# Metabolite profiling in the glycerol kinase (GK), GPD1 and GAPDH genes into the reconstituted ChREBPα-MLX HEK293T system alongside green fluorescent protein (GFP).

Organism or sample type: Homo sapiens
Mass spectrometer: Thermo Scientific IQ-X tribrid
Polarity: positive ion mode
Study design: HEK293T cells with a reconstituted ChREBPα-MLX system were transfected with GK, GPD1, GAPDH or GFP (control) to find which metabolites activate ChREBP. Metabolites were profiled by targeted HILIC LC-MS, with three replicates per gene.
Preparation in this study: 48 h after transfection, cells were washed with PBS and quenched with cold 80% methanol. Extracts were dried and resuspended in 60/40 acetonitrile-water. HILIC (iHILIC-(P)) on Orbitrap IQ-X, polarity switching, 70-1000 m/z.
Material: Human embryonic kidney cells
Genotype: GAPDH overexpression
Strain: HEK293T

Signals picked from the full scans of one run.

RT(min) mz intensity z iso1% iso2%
2.78 215.103 6.0e4 - - -
2.78 280.056 5.9e4 - - -
2.78 272.111 5.9e4 - - -
2.78 126.055 5.8e4 - - -
2.78 205.064 5.6e4 - - -
2.78 229.118 5.1e4 - - -
2.78 232.118 4.8e4 - - -
2.78 383.230 4.2e4 - - -
2.78 117.102 4.2e4 - - -
2.81 202.180 3.0e5 - - -
2.81 160.097 1.1e5 - - -
2.81 187.127 1.0e5 - - -
2.81 182.048 9.7e4 - - -
2.81 141.066 9.6e4 - - -
2.81 366.214 9.5e4 - - -
2.81 269.161 9.3e4 - - -
2.81 210.087 8.4e4 - - -
2.81 274.202 7.9e4 - - -
2.81 208.133 6.5e4 - - -
2.81 170.061 5.7e4 - - -
2.81 526.432 5.4e4 - - -
2.81 468.390 5.4e4 - - -
2.81 323.096 5.3e4 - - -
2.81 112.076 5.1e4 - - -
2.83 396.182 6.8e5 - - -
2.83 346.145 4.8e5 - - -
2.83 134.060 3.5e5 - - -
2.83 242.114 3.2e5 - - -
2.83 196.078 3.0e5 - - -
2.83 74.096 2.1e5 - - -
2.83 169.498 1.0e5 - - -
2.83 134.081 1.0e5 - - -
2.83 446.219 9.6e4 - - -
2.83 448.218 9.5e4 - - -
2.83 362.048 9.0e4 - - -
2.83 470.214 8.9e4 - - -
2.83 143.081 8.9e4 - - -
2.83 252.109 8.7e4 - - -
2.83 272.161 7.9e4 - - -
2.83 195.081 7.6e4 - - -
2.83 170.667 7.3e4 - - -
2.83 332.244 6.9e4 - - -
2.83 133.080 6.9e4 - - -
2.83 394.353 6.6e4 - - -
2.83 106.086 6.4e4 - - -
2.83 255.038 5.1e4 - - -
2.83 380.338 4.9e4 - - -
2.83 140.082 4.9e4 - - -
2.83 261.121 4.5e4 - - -
2.83 550.279 4.4e4 - - -
2.83 200.055 4.2e4 - - -
2.83 239.064 4.2e4 - - -
2.83 125.090 4.0e4 - - -
2.86 170.071 5.7e5 - - -
2.86 101.071 3.5e5 - - -
2.86 170.069 2.9e5 - - -
2.86 250.094 2.4e5 1 11 -
2.86 170.095 2.3e5 - - -
2.86 112.087 1.2e5 - - -
2.86 274.055 1.0e5 - - -
2.86 87.055 6.4e4 - - -
2.86 158.096 4.6e4 - - -
2.86 223.108 4.3e4 - - -
2.86 242.175 4.2e4 - - -
2.89 326.140 7.6e4 - - -
2.89 193.108 4.0e4 - - -
2.91 447.215 3.2e5 - - -
2.91 268.099 1.1e5 - - -
2.94 324.092 2.0e5 1 11 -
2.94 263.096 1.8e5 - - -
2.94 124.076 1.3e5 - - -
2.96 194.118 2.1e5 - - -
2.99 305.125 9.3e4 - - -
2.99 218.067 4.3e4 - - -
3.01 99.055 2.4e5 - - -
3.01 153.066 7.3e4 - - -
3.04 221.127 4.8e4 - - -
3.04 139.915 4.4e4 - - -
3.06 148.097 9.9e4 - - -
3.12 86.060 3.1e5 - - -
3.12 328.155 2.5e5 1 23 -
3.12 208.133 6.9e4 - - -
3.12 113.071 5.7e4 - - -
3.12 112.039 4.2e4 - - -
3.12 228.105 4.0e4 - - -
3.14 216.123 5.9e4 - - -
3.17 137.046 2.6e5 1 6 -
3.19 258.170 1.6e5 1 14 -
3.19 321.060 4.0e4 - - -
3.21 90.055 4.5e5 - - -
3.24 118.123 2.5e5 - - -
3.26 99.055 2.7e5 - - -
3.26 111.055 2.0e5 - - -
3.26 74.060 1.1e5 - - -
3.26 147.065 9.1e4 - - -
3.26 154.061 6.4e4 - - -
3.29 82.053 6.0e4 - - -
3.29 182.056 5.8e4 - - -
3.31 206.118 5.8e5 1 8 -
3.31 110.060 6.5e4 - - -
3.34 302.197 4.8e4 - - -
3.36 246.158 2.9e5 - - -
3.36 304.212 7.8e4 - - -
3.36 246.151 6.0e4 - - -
3.41 272.186 2.6e5 - - -
3.41 187.097 1.0e5 - - -
3.41 283.104 9.9e4 - - -
3.41 212.102 5.8e4 - - -
3.44 220.141 7.0e4 - - -
3.46 151.062 1.8e5 - - -
3.48 116.071 5.1e5 - - -
3.48 125.071 2.3e5 1 10 -
3.48 246.193 5.1e4 - - -
3.51 230.085 2.8e5 1 11 -
3.51 220.138 9.6e4 - - -
3.51 296.030 4.1e4 - - -
3.51 220.087 4.1e4 - - -
3.53 469.197 2.2e5 1 18 -
3.53 340.118 1.9e5 1 15 -
3.53 246.115 8.3e4 - - -
3.53 421.200 8.0e4 - - -
3.53 339.122 6.0e4 - - -
3.53 424.364 4.3e4 - - -
3.56 258.074 6.5e5 - - -
3.56 90.055 6.2e5 1 4 -
3.56 356.092 5.0e5 1 15 7
3.56 251.078 4.1e5 1 15 -
3.56 184.097 2.8e5 - - -
3.56 221.116 2.7e5 - - -
3.56 137.046 2.2e5 - - -
3.56 485.171 2.2e5 1 27 11
3.56 150.113 2.1e5 - - -
3.56 248.128 1.8e5 - - -
3.56 317.139 1.8e5 - - -
3.56 158.154 1.8e5 - - -
3.56 175.108 1.6e5 1 11 -
3.56 436.229 1.6e5 1 18 -
3.56 224.128 1.6e5 - - -
3.56 289.034 9.9e4 - - -
3.56 310.202 9.4e4 - - -
3.56 461.211 8.8e4 1 25 -
3.56 171.080 7.7e4 - - -
3.56 352.106 7.1e4 - - -
3.56 116.034 6.7e4 - - -
3.56 484.174 6.6e4 - - -
3.56 468.200 6.3e4 - - -
3.56 98.024 5.7e4 - - -
3.56 228.196 4.6e4 - - -
3.56 273.060 4.5e4 - - -
3.56 235.913 4.3e4 - - -
3.56 219.260 4.1e4 - - -
3.58 312.131 2.8e5 1 14 -
3.58 316.151 5.9e4 - - -
3.58 262.074 4.8e4 - - -
3.61 172.097 2.7e5 1 12 -
3.61 326.379 1.0e5 - - -
3.61 280.056 4.4e4 - - -
3.63 220.102 1.7e5 - - -
3.63 259.077 7.2e4 - - -
3.63 260.072 7.1e4 - - -
3.63 180.088 5.3e4 - - -
3.63 244.191 4.7e4 - - -
3.65 220.108 4.7e5 - - -
3.65 232.136 2.0e5 - - -
3.65 355.096 1.1e5 - - -
3.65 116.107 4.0e4 - - -
3.68 231.139 5.0e4 - - -
3.70 162.076 3.3e5 - - -
3.70 86.097 2.0e5 - - -
3.70 194.154 1.4e5 - - -
3.70 191.092 5.3e4 - - -
3.73 377.146 2.7e5 1 17 -
3.73 99.055 2.5e5 - - -
3.73 305.117 1.1e5 - - -
3.73 400.245 9.9e4 - - -
3.73 266.139 8.1e4 - - -
3.73 365.208 6.3e4 - - -
3.73 264.145 6.3e4 - - -
3.73 258.091 6.2e4 - - -
3.73 227.103 5.8e4 - - -
3.73 241.155 5.0e4 - - -
3.73 159.077 5.0e4 - - -
3.73 402.188 4.5e4 - - -
3.73 405.200 4.5e4 - - -
3.73 383.218 4.3e4 - - -
3.75 124.087 6.4e5 - - -
3.75 104.107 3.3e5 - - -
3.75 98.071 3.0e5 - - -
3.75 257.114 2.7e5 1 11 -
3.75 81.045 2.5e5 - - -
3.75 155.082 1.7e5 - - -
3.75 101.071 1.6e5 - - -
3.75 236.128 1.4e5 - - -
3.75 209.129 1.4e5 1 17 -
3.75 237.124 1.0e5 - - -
3.75 339.101 9.6e4 - - -
3.75 306.077 7.6e4 - - -
3.75 438.379 7.5e4 - - -
3.75 103.087 7.1e4 - - -
3.75 192.087 6.8e4 - - -
